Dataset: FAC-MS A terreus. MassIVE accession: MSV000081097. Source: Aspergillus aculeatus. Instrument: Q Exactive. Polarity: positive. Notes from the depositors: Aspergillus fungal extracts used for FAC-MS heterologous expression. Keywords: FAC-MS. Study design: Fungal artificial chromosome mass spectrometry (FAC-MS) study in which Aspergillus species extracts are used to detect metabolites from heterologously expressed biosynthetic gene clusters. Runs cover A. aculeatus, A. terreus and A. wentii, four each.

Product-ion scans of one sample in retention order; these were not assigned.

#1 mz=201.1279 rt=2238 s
119.086; 962
128.144; 157
131.086; 588
145.101; 370
158.109; 130
172.088; 311
173.096; 656
173.133; 999
174.136; 106
201.128; 747

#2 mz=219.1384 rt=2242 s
119.086; 731
131.086; 376
145.101; 170
159.117; 87
172.088; 80
173.096; 179
173.133; 999
174.136; 112
201.128; 347
219.138; 69

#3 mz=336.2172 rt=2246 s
81.071; 39
86.024; 50
111.081; 41
135.117; 122
142.086; 56
147.117; 59
149.133; 999
150.136; 80
177.128; 117
257.190; 158

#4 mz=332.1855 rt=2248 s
93.071; 67
107.086; 66
135.117; 999
136.120; 88
154.050; 87
166.050; 46
167.058; 53
183.053; 49
200.056; 229
268.170; 206

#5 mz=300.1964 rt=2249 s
135.117; 127
136.076; 28
168.066; 118
269.045; 999
272.201; 29
282.186; 38
300.196; 42

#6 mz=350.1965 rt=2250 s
74.097; 133
126.019; 257
135.117; 999
147.117; 97
149.133; 306
177.128; 115
200.056; 261
201.128; 194
229.123; 102
276.160; 268

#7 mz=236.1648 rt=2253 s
85.029; 86
86.024; 232
135.117; 999
149.133; 211
159.117; 429
173.133; 516
177.128; 465
201.128; 103
218.154; 144
219.138; 111

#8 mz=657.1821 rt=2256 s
123.044; 315
169.050; 667
183.066; 806
193.050; 999
377.066; 300
455.098; 720
501.119; 566
519.129; 296
561.140; 687
579.150; 597

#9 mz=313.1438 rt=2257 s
91.055; 999
92.058; 47
119.086; 91
131.086; 34
149.024; 445
150.027; 26
173.096; 27
173.133; 154
201.128; 105

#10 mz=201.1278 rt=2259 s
119.086; 939
128.144; 214
131.086; 554
145.101; 370
158.109; 127
172.088; 322
173.096; 742
173.133; 999
174.136; 83
201.128; 877

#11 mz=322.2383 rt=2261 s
86.097; 118
104.108; 290
128.107; 215
135.117; 405
149.133; 337
175.148; 94
177.128; 280
304.227; 999
305.231; 134
322.238; 96

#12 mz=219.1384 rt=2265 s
119.086; 734
131.086; 377
145.101; 156
159.117; 82
172.089; 77
173.097; 179
173.133; 999
174.136; 111
201.128; 331
219.138; 90

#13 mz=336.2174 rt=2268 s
86.024; 52
111.081; 48
125.060; 45
135.117; 135
142.086; 62
147.117; 60
149.133; 999
150.136; 82
177.128; 117
257.190; 148

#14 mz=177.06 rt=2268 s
59.050; 52
96.962; 22
114.972; 26
128.951; 102
135.946; 47
149.024; 999
149.133; 32
150.027; 74
158.962; 26

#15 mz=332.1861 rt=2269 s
70.066; 73
107.086; 86
116.071; 73
135.117; 999
136.120; 103
149.133; 76
154.050; 77
186.076; 114
200.056; 225
268.170; 194

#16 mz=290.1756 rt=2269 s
81.071; 46
95.086; 40
135.117; 122
140.034; 999
141.038; 43
149.133; 351
230.154; 51
231.138; 55
258.149; 126
290.175; 291

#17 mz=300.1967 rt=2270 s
135.117; 301
136.076; 54
147.117; 34
150.091; 44
166.086; 49
168.066; 229
269.045; 999
272.201; 70
282.185; 88
300.196; 86

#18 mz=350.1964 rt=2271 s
74.097; 221
126.019; 607
135.117; 999
140.034; 188
149.133; 559
175.112; 207
177.128; 186
200.056; 632
201.128; 236
276.160; 513

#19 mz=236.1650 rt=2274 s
86.024; 220
93.071; 80
135.117; 999
149.133; 209
159.117; 433
173.133; 504
177.128; 461
201.128; 105
218.154; 147
219.138; 113

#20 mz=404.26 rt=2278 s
105.070; 82
151.087; 62
179.082; 61
195.077; 158
197.093; 72
201.128; 54
223.072; 693
241.082; 999
300.196; 54
373.213; 213

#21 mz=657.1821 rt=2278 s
169.050; 367
183.066; 563
193.050; 488
377.066; 762
487.104; 262
501.119; 999
519.130; 670
561.140; 539
579.151; 267
597.161; 285

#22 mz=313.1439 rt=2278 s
91.055; 999
92.058; 47
119.086; 78
131.086; 31
149.024; 450
150.027; 26
173.096; 25
173.133; 140
201.128; 92

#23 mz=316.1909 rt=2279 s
119.086; 590
131.086; 205
135.117; 90
145.101; 69
173.097; 177
173.133; 999
174.136; 99
185.092; 131
201.128; 813
202.131; 92

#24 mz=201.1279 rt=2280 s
119.086; 886
128.144; 121
131.086; 579
145.101; 365
158.109; 126
172.088; 376
173.096; 781
173.133; 999
183.117; 86
201.128; 999

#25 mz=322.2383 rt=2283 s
86.097; 104
104.108; 312
128.107; 215
135.117; 435
149.133; 387
175.148; 109
177.128; 298
304.227; 999
305.231; 179
322.238; 96

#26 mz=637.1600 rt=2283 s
169.050; 61
183.065; 105
193.050; 95
195.029; 96
201.128; 68
209.045; 999
210.048; 63
377.066; 312
405.061; 70
455.098; 392

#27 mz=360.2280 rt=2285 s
135.117; 283
149.133; 340
168.066; 251
184.108; 215
185.092; 999
193.061; 230
201.128; 320
300.196; 245
317.223; 740
343.202; 288

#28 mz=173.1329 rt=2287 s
67.055; 14
100.113; 37
109.102; 35
119.086; 15
128.144; 27
131.086; 221
132.089; 17
145.101; 118
158.109; 29
173.133; 999

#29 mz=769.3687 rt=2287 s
119.086; 33
173.133; 59
196.058; 527
201.128; 73
202.131; 29
223.109; 41
396.179; 999
397.182; 106

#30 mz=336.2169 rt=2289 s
72.082; 221
118.087; 65
135.117; 322
149.133; 999
150.136; 77
159.117; 71
173.133; 67
177.128; 231
257.190; 131
290.212; 179

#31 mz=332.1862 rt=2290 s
93.071; 86
107.086; 78
116.071; 84
135.117; 999
136.120; 74
154.050; 98
183.053; 70
200.056; 226
268.170; 218
332.186; 75

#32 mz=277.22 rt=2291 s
105.019; 45
115.039; 94
126.019; 46
129.018; 120
133.050; 100
139.003; 32
157.050; 999
158.053; 81
185.045; 21
277.216; 26

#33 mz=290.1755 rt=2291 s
81.071; 30
135.117; 99
140.034; 999
141.038; 48
149.133; 346
150.136; 30
230.154; 50
231.138; 56
258.149; 122
290.175; 294

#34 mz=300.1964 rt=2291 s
135.117; 388
136.076; 49
150.091; 50
152.071; 50
166.086; 55
168.066; 250
269.045; 999
272.201; 89
282.186; 99
300.196; 116

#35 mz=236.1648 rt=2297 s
86.024; 242
107.086; 88
135.117; 999
149.133; 203
159.117; 460
173.133; 521
177.128; 479
201.128; 114
218.154; 123
219.138; 118

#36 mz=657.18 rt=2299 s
169.050; 653
183.066; 983
193.050; 999
377.066; 678
455.097; 939
501.119; 965
519.130; 664
561.139; 899
579.150; 805
580.153; 507

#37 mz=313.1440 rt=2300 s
91.055; 999
92.058; 47
119.086; 68
131.086; 23
149.024; 452
150.027; 23
173.096; 22
173.133; 114
201.128; 76

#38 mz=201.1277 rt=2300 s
119.086; 750
131.086; 500
145.101; 340
158.109; 127
172.089; 351
173.097; 809
173.133; 967
174.136; 103
183.117; 85
201.128; 999

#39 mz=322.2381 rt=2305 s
86.097; 113
104.108; 314
128.107; 204
135.117; 457
149.133; 382
175.148; 101
177.128; 292
304.227; 999
305.231; 139
322.238; 100

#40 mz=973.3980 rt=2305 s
135.117; 245
183.065; 240
193.050; 250
318.206; 622
455.098; 343
561.140; 999
579.150; 704
589.135; 461
621.161; 179
639.171; 459

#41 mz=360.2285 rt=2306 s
135.117; 342
149.133; 358
168.066; 272
173.133; 376
185.092; 999
193.061; 204
201.128; 502
300.196; 243
317.222; 707
343.202; 300

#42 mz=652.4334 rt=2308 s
135.117; 410
142.087; 38
168.066; 62
184.097; 204
186.076; 306
283.170; 46
300.196; 241
301.180; 48
318.207; 999
319.210; 140

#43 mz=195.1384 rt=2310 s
79.055; 243
81.071; 116
89.060; 185
93.070; 373
107.086; 164
135.117; 999
139.076; 186
149.133; 815
177.128; 206
195.138; 191

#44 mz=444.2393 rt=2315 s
81.071; 73
135.117; 106
149.133; 999
150.136; 93
177.128; 387
201.128; 58
223.097; 67
250.108; 381
268.118; 127
426.229; 67

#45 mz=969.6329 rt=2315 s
135.117; 257
142.086; 22
168.066; 35
184.097; 112
186.076; 186
283.169; 30
300.196; 187
301.180; 32
318.206; 999
319.210; 72

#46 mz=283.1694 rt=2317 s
95.086; 95
136.076; 130
199.112; 91
211.112; 274
213.128; 116
237.164; 157
255.174; 206
265.159; 999
266.162; 195
283.170; 889

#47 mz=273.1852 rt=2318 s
95.086; 44
97.065; 47
109.102; 38
135.117; 71
147.117; 100
149.133; 50
177.128; 39
245.190; 132
255.175; 91
273.185; 999

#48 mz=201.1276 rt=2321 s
119.086; 880
128.144; 129
131.086; 516
145.101; 339
158.109; 90
172.088; 339
173.096; 751
173.133; 999
183.117; 96
201.128; 873

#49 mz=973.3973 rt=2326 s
135.117; 254
183.065; 214
186.076; 183
193.050; 211
300.196; 384
318.206; 999
561.139; 730
579.150; 379
589.134; 311
639.171; 342

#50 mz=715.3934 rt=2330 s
135.117; 22
184.073; 20
196.058; 820
197.062; 47
225.125; 54
318.206; 21
396.179; 47
397.182; 77
398.194; 999
399.198; 153

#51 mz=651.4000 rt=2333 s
135.117; 458
142.086; 37
147.117; 28
168.066; 58
184.097; 239
186.076; 284
283.169; 52
300.196; 271
301.180; 27
318.206; 999

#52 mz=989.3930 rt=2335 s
183.065; 338
193.050; 269
455.098; 198
501.118; 185
543.129; 138
561.139; 999
579.150; 508
589.135; 420
621.161; 166
639.171; 375

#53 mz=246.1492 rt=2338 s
124.087; 181
141.070; 87
159.117; 55
173.133; 112
183.117; 242
187.112; 67
201.128; 999
202.131; 97
229.123; 451
246.149; 605

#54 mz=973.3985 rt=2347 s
135.117; 373
183.066; 268
186.076; 277
193.050; 229
300.196; 221
318.207; 999
561.140; 876
579.150; 376
589.135; 357
639.172; 308

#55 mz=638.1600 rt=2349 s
123.044; 288
151.039; 290
169.050; 491
183.065; 999
193.050; 712
377.066; 413
455.097; 292
483.108; 231
501.119; 356
561.139; 410

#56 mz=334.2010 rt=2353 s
93.070; 102
107.086; 89
135.117; 999
136.120; 71
149.133; 235
177.128; 80
183.117; 74
201.128; 222
229.123; 323
246.149; 96

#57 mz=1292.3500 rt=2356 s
183.065; 250
193.050; 215
209.045; 267
377.065; 158
455.098; 414
501.119; 158
561.140; 999
579.150; 416
589.135; 410
639.172; 461

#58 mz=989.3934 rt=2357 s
183.065; 280
193.050; 188
455.098; 170
501.119; 123
561.139; 999
562.143; 116
579.150; 352
589.134; 382
621.161; 139
639.171; 426

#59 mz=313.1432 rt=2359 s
91.055; 999
92.058; 57
119.086; 177
131.086; 65
149.023; 440
150.027; 25
173.096; 53
173.133; 272
174.136; 29
201.128; 162

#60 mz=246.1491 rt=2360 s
111.045; 64
124.087; 128
141.070; 66
173.133; 124
177.055; 131
183.117; 288
201.128; 999
202.131; 96
229.123; 489
246.149; 542

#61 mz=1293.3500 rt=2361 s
183.065; 199
193.050; 159
455.098; 180
501.119; 140
543.129; 100
561.139; 999
579.150; 401
589.134; 408
621.161; 150
639.171; 450

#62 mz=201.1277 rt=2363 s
119.086; 924
128.144; 208
131.086; 527
145.101; 368
158.109; 132
172.088; 369
173.096; 775
173.133; 999
174.136; 78
201.128; 967

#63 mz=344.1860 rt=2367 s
119.086; 610
131.086; 239
135.117; 64
145.101; 72
149.133; 68
173.096; 216
173.133; 999
174.136; 81
201.128; 613
202.131; 67

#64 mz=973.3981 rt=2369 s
135.117; 390
183.065; 269
184.097; 207
186.076; 267
300.196; 231
318.206; 999
561.139; 903
579.150; 325
589.134; 370
639.171; 361

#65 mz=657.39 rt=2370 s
169.050; 58
183.066; 118
193.050; 113
208.058; 65
340.188; 999
341.192; 125
561.140; 69
562.144; 79
579.152; 44
580.154; 54

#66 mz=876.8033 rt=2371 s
69.071; 629
81.071; 935
83.086; 682
95.086; 902
109.102; 632
121.102; 523
135.117; 684
149.133; 533
184.074; 784
577.520; 999

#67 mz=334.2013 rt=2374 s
93.071; 96
107.086; 87
135.117; 999
149.133; 302
177.128; 82
184.097; 95
186.076; 145
201.128; 188
229.123; 244
318.207; 145

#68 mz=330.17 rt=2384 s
91.055; 282
93.071; 85
107.086; 88
135.117; 999
149.024; 138
164.034; 67
166.050; 96
198.040; 70
294.149; 152
312.160; 84

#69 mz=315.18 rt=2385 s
119.086; 534
131.086; 186
135.117; 300
136.120; 58
145.101; 71
149.133; 188
166.050; 91
173.097; 178
173.133; 999
201.128; 860

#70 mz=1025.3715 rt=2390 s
183.066; 293
193.050; 203
455.099; 181
501.119; 154
561.140; 999
562.143; 185
579.151; 384
589.135; 439
621.161; 147
639.172; 509

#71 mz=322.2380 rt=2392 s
104.071; 124
104.108; 219
128.107; 118
135.117; 354
149.133; 693
150.136; 163
177.128; 236
219.138; 999
220.142; 113
304.227; 634

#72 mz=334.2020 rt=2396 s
93.071; 119
135.117; 999
136.120; 97
149.133; 415
177.128; 101
184.097; 111
186.076; 169
201.128; 178
229.123; 224
318.206; 152

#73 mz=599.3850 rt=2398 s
135.117; 999
136.076; 135
136.120; 62
152.071; 70
166.087; 195
168.066; 737
282.186; 509
283.189; 69
300.196; 620
301.200; 91

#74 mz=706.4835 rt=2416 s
135.117; 126
168.066; 73
201.128; 51
260.077; 59
282.186; 63
300.196; 121
504.348; 56
506.364; 999
507.367; 220
706.484; 95

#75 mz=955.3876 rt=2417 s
135.117; 665
166.087; 145
168.066; 559
282.186; 455
300.196; 999
301.199; 95
501.119; 101
561.140; 532
579.150; 470
589.135; 162

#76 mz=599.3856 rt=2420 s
135.117; 999
136.076; 148
152.071; 64
166.087; 205
168.066; 760
192.102; 63
282.186; 517
283.189; 64
300.196; 656
301.200; 79

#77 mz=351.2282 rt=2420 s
81.071; 101
93.070; 105
135.117; 999
149.133; 600
158.037; 228
177.128; 96
201.128; 185
229.123; 224
246.149; 275
316.191; 195

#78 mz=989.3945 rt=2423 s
135.117; 102
183.066; 168
193.050; 162
501.120; 163
561.140; 999
562.143; 108
579.151; 594
589.135; 358
621.162; 109
639.171; 242

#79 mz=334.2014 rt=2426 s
93.070; 89
107.086; 80
135.117; 999
136.120; 95
140.071; 98
149.133; 156
201.128; 230
217.123; 80
229.123; 149
246.149; 108

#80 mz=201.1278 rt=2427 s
131.086; 59
145.101; 81
155.086; 28
172.089; 400
173.096; 999
173.133; 160
174.100; 75
183.117; 29
186.104; 38
201.128; 969

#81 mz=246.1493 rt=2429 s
124.087; 145
168.066; 55
172.088; 124
173.096; 458
173.133; 152
183.117; 198
201.128; 999
202.131; 112
229.123; 323
246.149; 436

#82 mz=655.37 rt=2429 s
169.050; 119
183.065; 326
193.050; 325
322.178; 999
323.181; 149
377.066; 88
501.119; 321
561.139; 599
579.150; 326
589.134; 99

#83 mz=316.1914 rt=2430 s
119.086; 566
131.086; 197
145.101; 63
149.133; 132
173.096; 179
173.133; 999
174.136; 113
183.117; 59
201.128; 875
202.131; 111

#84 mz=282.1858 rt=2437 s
91.055; 38
95.086; 28
136.076; 177
145.101; 25
150.092; 103
202.123; 117
214.123; 31
240.139; 48
254.154; 66
282.186; 999

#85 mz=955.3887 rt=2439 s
135.117; 576
166.086; 137
168.066; 509
184.074; 87
282.185; 408
300.196; 999
301.200; 100
561.140; 243
579.150; 147
589.135; 80

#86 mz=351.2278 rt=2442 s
135.117; 999
136.120; 69
140.071; 109
149.133; 343
187.112; 70
201.128; 216
217.123; 74
229.123; 226
246.149; 321
316.191; 232

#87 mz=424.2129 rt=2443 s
135.117; 273
149.133; 338
177.128; 152
189.091; 999
190.094; 100
248.092; 712
249.095; 85
340.191; 145
381.157; 74
424.212; 84

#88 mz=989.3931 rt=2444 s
183.066; 205
193.050; 181
501.120; 178
561.140; 999
562.144; 113
571.125; 93
579.151; 371
589.135; 411
621.161; 78
639.172; 163

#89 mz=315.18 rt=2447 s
91.055; 47
119.086; 536
131.086; 192
135.117; 302
136.120; 49
145.101; 71
149.133; 68
173.097; 182
173.133; 999
201.127; 870

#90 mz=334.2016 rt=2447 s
93.070; 93
107.086; 89
135.117; 999
140.071; 111
149.133; 291
175.112; 84
177.128; 105
201.128; 238
229.123; 152
246.149; 109

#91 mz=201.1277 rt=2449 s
131.086; 54
145.101; 90
155.086; 27
172.088; 407
173.096; 999
173.133; 145
174.100; 84
183.117; 26
186.104; 43
201.128; 930

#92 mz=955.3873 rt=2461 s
135.117; 537
136.076; 74
166.087; 109
168.066; 429
282.185; 381
300.196; 999
301.199; 77
561.140; 255
579.150; 121
589.135; 101

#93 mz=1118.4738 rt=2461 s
135.117; 31
155.011; 55
184.074; 127
201.128; 38
265.253; 43
308.295; 87
339.289; 999
340.293; 105
561.140; 61
589.136; 30

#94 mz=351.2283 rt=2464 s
81.071; 123
93.070; 118
135.117; 999
149.133; 844
158.037; 439
177.128; 162
201.128; 184
229.123; 214
246.149; 262
316.191; 204

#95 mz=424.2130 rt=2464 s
107.086; 132
135.117; 456
149.133; 467
177.128; 223
189.091; 655
248.092; 999
249.095; 133
340.191; 275
381.157; 133
424.213; 165

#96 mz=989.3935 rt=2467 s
183.066; 191
193.050; 141
483.109; 80
501.119; 187
543.129; 99
561.140; 999
562.143; 135
579.150; 450
589.135; 438
621.160; 79

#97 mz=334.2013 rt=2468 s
72.082; 290
126.019; 114
135.117; 999
140.071; 112
149.133; 461
166.050; 251
177.128; 136
201.128; 214
229.123; 166
316.191; 200

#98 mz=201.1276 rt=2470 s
119.086; 67
128.144; 37
131.086; 85
145.101; 105
172.089; 395
173.096; 979
173.133; 215
174.100; 69
186.104; 45
201.128; 999

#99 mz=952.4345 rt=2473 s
183.065; 207
184.073; 98
193.050; 141
501.119; 156
543.130; 83
561.139; 999
562.143; 137
579.150; 461
589.135; 398
639.170; 73

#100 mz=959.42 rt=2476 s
183.066; 184
184.074; 101
193.050; 135
304.227; 155
339.289; 97
501.119; 166
561.140; 999
562.144; 186
579.150; 465
589.135; 431

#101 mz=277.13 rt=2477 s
93.071; 38
105.019; 47
115.039; 85
126.019; 40
129.019; 120
133.050; 103
135.117; 37
139.003; 31
157.050; 999
158.053; 53

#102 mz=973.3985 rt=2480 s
135.117; 157
183.065; 213
184.074; 141
193.050; 155
318.207; 210
501.119; 163
561.140; 999
562.143; 118
579.150; 442
589.135; 395

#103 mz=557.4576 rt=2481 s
67.055; 364
81.071; 565
95.086; 568
119.086; 777
133.101; 279
135.117; 315
173.133; 828
184.074; 564
201.128; 581
557.457; 999

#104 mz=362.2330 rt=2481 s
124.076; 65
127.076; 999
135.117; 182
149.133; 508
173.133; 90
177.128; 71
186.113; 737
201.128; 121
318.206; 103
322.178; 81

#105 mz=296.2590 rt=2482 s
67.055; 683
81.071; 999
95.086; 948
109.102; 409
121.102; 152
123.117; 315
135.117; 140
137.133; 168
173.133; 161
279.232; 232

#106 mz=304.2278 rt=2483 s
83.086; 231
109.102; 217
135.117; 999
159.117; 318
170.118; 626
172.097; 143
177.128; 148
286.217; 836
287.220; 143
304.227; 180

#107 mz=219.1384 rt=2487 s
119.086; 715
131.086; 375
145.101; 199
149.133; 103
159.117; 92
173.096; 186
173.133; 999
174.136; 93
201.128; 380
219.138; 774

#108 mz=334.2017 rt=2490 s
72.082; 463
135.117; 999
136.120; 230
149.133; 422
166.050; 430
184.061; 161
201.128; 163
229.123; 148
263.128; 180
316.191; 309

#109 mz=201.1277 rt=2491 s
119.086; 124
128.144; 81
131.086; 123
145.101; 127
172.089; 412
173.097; 999
173.133; 272
174.100; 71
186.104; 49
201.128; 944

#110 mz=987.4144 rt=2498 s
135.117; 234
183.066; 193
193.050; 127
200.092; 137
332.222; 419
501.119; 124
561.140; 999
562.143; 116
579.150; 435
589.135; 403

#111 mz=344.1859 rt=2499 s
119.086; 600
131.086; 249
135.117; 210
145.101; 82
168.066; 135
173.097; 210
173.133; 999
201.128; 620
282.186; 118
300.196; 133

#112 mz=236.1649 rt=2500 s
93.071; 96
107.086; 103
135.117; 999
149.133; 288
159.117; 499
173.133; 545
177.128; 642
201.128; 100
218.154; 162
219.138; 174

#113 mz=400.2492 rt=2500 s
135.117; 189
149.133; 999
150.136; 90
177.128; 480
201.128; 59
224.128; 80
250.108; 76
341.211; 59
358.238; 65
400.249; 58

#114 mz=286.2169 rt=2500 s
69.071; 178
109.102; 59
111.117; 254
125.000; 60
135.117; 109
159.117; 376
160.977; 62
161.133; 85
216.139; 61
286.217; 999

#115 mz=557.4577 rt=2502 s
67.055; 409
69.071; 328
81.071; 675
95.086; 622
119.086; 659
135.117; 439
173.133; 823
184.074; 701
201.128; 490
557.457; 999

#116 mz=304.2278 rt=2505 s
83.086; 376
109.102; 238
135.117; 999
159.117; 360
161.133; 291
170.118; 634
172.097; 258
177.128; 382
286.217; 927
304.227; 239

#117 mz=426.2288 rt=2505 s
81.071; 49
135.117; 44
149.060; 63
149.133; 478
150.136; 43
173.133; 39
177.128; 179
233.081; 107
250.108; 999
251.111; 115

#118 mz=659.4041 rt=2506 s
119.086; 27
135.117; 42
173.133; 37
201.128; 60
241.120; 71
328.188; 183
329.191; 28
332.222; 30
354.204; 999
355.207; 211
